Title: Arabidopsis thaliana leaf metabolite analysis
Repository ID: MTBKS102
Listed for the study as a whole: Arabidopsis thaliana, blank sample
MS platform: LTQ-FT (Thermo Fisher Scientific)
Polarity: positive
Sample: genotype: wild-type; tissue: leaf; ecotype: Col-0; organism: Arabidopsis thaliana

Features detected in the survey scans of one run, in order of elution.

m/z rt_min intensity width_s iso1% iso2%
313.992 0.11 5.1e3 4 - -
810.871 0.11 4.7e3 7 - -
609.309 0.15 4.7e3 7 - -
570.325 0.17 2.0e4 5 - -
1361.261 0.17 1.5e4 4 - -
1121.672 0.17 1.2e4 6 - -
1185.651 0.17 1.2e4 9 - -
267.953 0.17 4.9e3 7 - -
265.954 0.18 2.4e4 6 - -
609.317 0.20 4.6e3 6 - -
609.196 0.22 5.1e3 9 - -
953.420 0.26 2.1e4 7 - -
1139.598 0.26 9.2e3 9 - -
309.993 0.26 6.9e3 16 - -
810.363 0.29 6.6e3 9 - -
812.425 0.32 1.1e4 10 - -
810.967 0.32 4.9e3 15 - -
609.218 0.32 3.3e3 9 - -
265.954 0.34 2.6e4 10 - -
1361.262 0.34 1.1e4 6 - -
311.995 0.35 3.2e4 10 - -
267.951 0.35 2.3e4 9 - -
1139.602 0.40 5.2e3 12 83 -
810.335 0.42 5.5e3 11 - -
235.181 0.46 9.7e3 3 - -
311.995 0.48 2.6e4 4 - -
1255.513 0.48 6.6e3 6 - -
809.412 0.48 5.1e3 7 - -
810.468 0.49 5.8e3 18 - -
609.250 0.53 6.2e3 9 - -
235.181 0.54 8.4e3 18 - -
810.863 0.54 5.5e3 15 - -
1185.648 0.59 1.4e4 5 - -
819.416 0.59 1.0e4 10 - -
222.948 0.61 6.7e3 17 - -
810.969 0.62 8.0e3 10 - -
1361.766 0.65 1.1e4 21 - -
609.312 0.65 7.2e3 22 - -
814.990 0.65 6.7e3 9 - -
1123.622 0.71 1.1e4 7 - -
1121.674 0.71 8.9e3 13 - -
1118.725 0.73 8.8e3 7 - -
1185.650 0.74 8.1e3 7 - -
307.996 0.74 6.2e3 11 - -
812.422 0.76 1.5e4 29 - -
810.860 0.79 4.4e3 7 - -
810.388 0.82 2.8e4 24 - -
267.951 0.82 2.5e4 18 - -
953.425 0.86 1.6e4 7 - -
309.992 0.87 9.9e3 6 - -
1141.657 0.90 1.5e4 12 - -
269.948 0.93 9.9e3 10 - -
1121.171 0.95 1.8e4 9 74 -
265.954 0.96 2.5e4 37 - -
267.951 0.98 2.4e4 21 - -
1361.767 0.99 8.0e3 8 - -
1185.648 1.05 1.4e4 6 - -
1118.727 1.06 1.2e4 13 - -
810.344 1.06 5.9e3 7 - -
267.952 1.06 5.0e3 7 - -
816.988 1.07 7.6e3 7 - -
570.325 1.13 2.1e4 63 62 -
608.269 1.13 1.9e4 17 - -
625.277 1.13 1.5e4 6 - -
311.002 1.17 1.2e4 10 - -
1141.657 1.22 2.1e4 30 - -
269.948 1.24 6.5e3 6 - -
811.888 1.26 5.6e3 7 - -
265.954 1.31 2.2e4 7 - -
625.276 1.31 1.5e4 8 - -
553.930 1.31 1.5e4 16 - -
267.951 1.32 2.7e4 20 - -
267.953 1.34 4.8e3 7 - -
1185.647 1.36 1.1e4 10 - -
309.004 1.37 1.4e4 35 - -
810.970 1.37 5.1e3 12 - -
1121.675 1.48 1.3e4 10 - -
309.993 1.49 8.3e3 39 - -
1119.725 1.51 8.7e3 6 - -
953.442 1.52 1.7e4 8 - -
819.417 1.57 1.1e4 25 - -
311.995 1.58 2.7e4 17 - -
553.931 1.60 1.5e4 15 - -
830.393 1.60 1.4e4 17 - -
309.993 1.61 5.1e3 16 - -
1123.623 1.65 7.1e3 17 - -
834.408 1.65 6.4e3 6 - -
265.954 1.66 3.0e4 17 - -
311.001 1.66 1.2e4 7 - -
1186.654 1.66 6.4e3 7 - -
1103.652 1.68 5.8e3 6 - -
311.995 1.69 2.7e4 8 - -
608.269 1.69 2.2e4 44 - -
610.268 1.69 1.4e4 10 - -
267.951 1.71 2.5e4 14 - -
814.989 1.76 9.4e3 6 - -
1185.647 1.77 1.2e4 14 - -
810.362 1.77 5.8e3 8 - -
625.276 1.79 1.9e4 22 - -
811.391 1.79 1.1e4 12 - -
810.968 1.80 6.6e3 10 - -
808.406 1.82 1.6e4 113 - -
609.314 1.84 7.7e3 10 - -
265.956 1.84 6.6e3 12 - -
307.996 1.85 6.6e3 17 - -
265.954 1.88 3.0e4 20 - -
1121.172 1.88 1.6e4 47 - -
553.931 1.91 1.1e4 5 - -
1118.722 1.97 1.4e4 5 - -
611.298 1.99 6.0e3 7 - -
1139.596 2.00 7.1e3 7 - -
1121.170 2.02 9.8e3 10 - -
816.985 2.10 1.2e4 22 - -
953.419 2.11 1.6e4 18 - -
810.466 2.11 8.4e3 15 - -
265.954 2.13 2.2e4 9 - -
1141.658 2.13 2.1e4 5 - -
267.951 2.15 2.4e4 19 - -
1361.768 2.23 1.0e4 11 - -
810.867 2.23 9.8e3 5 - -
553.931 2.25 1.8e4 20 - -
608.268 2.27 2.0e4 35 - -
609.311 2.27 8.2e3 23 - -
311.995 2.32 3.2e4 8 - -
830.393 2.33 1.8e4 18 - -
570.326 2.35 3.4e4 15 - -
1121.677 2.35 2.3e4 8 - -
1123.624 2.35 1.6e4 6 - -
609.247 2.36 6.9e3 20 - -
609.197 2.36 4.7e3 8 - -
265.954 2.39 2.3e4 14 - -
810.388 2.41 3.4e4 16 84 -
267.951 2.41 2.5e4 14 - -
610.270 2.41 1.6e4 12 - -
609.235 2.52 3.7e3 8 - -
1121.674 2.55 9.3e3 10 - -
1103.646 2.55 7.2e3 14 - -
280.006 2.55 5.1e3 8 - -
267.953 2.55 4.5e3 11 - -
810.863 2.55 4.1e3 8 - -
626.345 2.60 1.1e4 10 - -
1139.599 2.61 2.9e3 8 - -
224.945 2.62 5.1e3 11 - -
1119.726 2.64 1.1e4 6 - -
808.406 2.65 1.6e4 56 - -
1185.649 2.70 1.4e4 18 - -
810.466 2.70 6.4e3 20 - -
309.004 2.72 1.2e4 34 - -
1361.764 2.73 1.1e4 7 - -
1123.627 2.76 8.2e3 7 - -
1120.668 2.78 8.6e3 12 - -
1361.260 2.78 8.4e3 20 - -
810.388 2.81 3.3e4 30 - -
311.996 2.81 2.7e4 3 - -
625.277 2.81 1.6e4 71 - -
570.828 2.81 1.1e4 10 - -
265.954 2.82 2.9e4 27 - -
235.181 2.82 8.8e3 7 - -
1121.173 2.84 1.4e4 25 - -
1360.761 2.84 1.1e4 7 - -
1118.727 2.86 7.8e3 9 - -
307.996 2.86 6.7e3 31 - -
282.003 2.87 8.3e3 7 - -
267.951 2.92 2.7e4 7 - -
265.954 2.92 2.3e4 9 - -
609.250 2.92 7.7e3 5 - -
553.931 2.97 1.6e4 7 - -
269.948 3.00 7.0e3 10 - -
1103.757 3.03 7.4e3 8 - -
1185.647 3.04 1.1e4 9 - -
819.417 3.10 1.2e4 16 - -
570.829 3.10 1.2e4 6 - -
311.001 3.12 1.1e4 10 - -
265.954 3.14 2.3e4 9 - -
267.951 3.16 2.4e4 9 - -
609.321 3.16 4.9e3 9 - -
816.986 3.17 8.4e3 9 - -
609.338 3.17 4.3e3 8 - -
810.465 3.20 8.8e3 13 - -
810.371 3.22 5.9e3 8 103 -
553.931 3.23 1.7e4 18 - -
819.418 3.23 7.3e3 10 - -
810.362 3.25 7.0e3 5 - -
609.230 3.25 5.7e3 10 - -
608.268 3.26 2.1e4 108 - -
811.391 3.26 1.0e4 15 - -
269.948 3.26 9.8e3 15 - -
1361.265 3.28 1.5e4 6 - -
1255.508 3.28 1.0e4 10 - -
307.996 3.30 8.1e3 13 - -
1103.198 3.30 6.3e3 8 - -
1121.172 3.31 1.8e4 6 - -
1118.724 3.31 1.2e4 22 - -
1123.625 3.31 7.8e3 24 - -
1105.710 3.33 9.7e3 10 - -
311.990 3.33 4.1e3 9 - -
235.181 3.36 8.6e3 13 - -
609.249 3.39 6.7e3 18 - -
1124.628 3.41 8.9e3 20 - -
810.339 3.41 6.4e3 6 - -
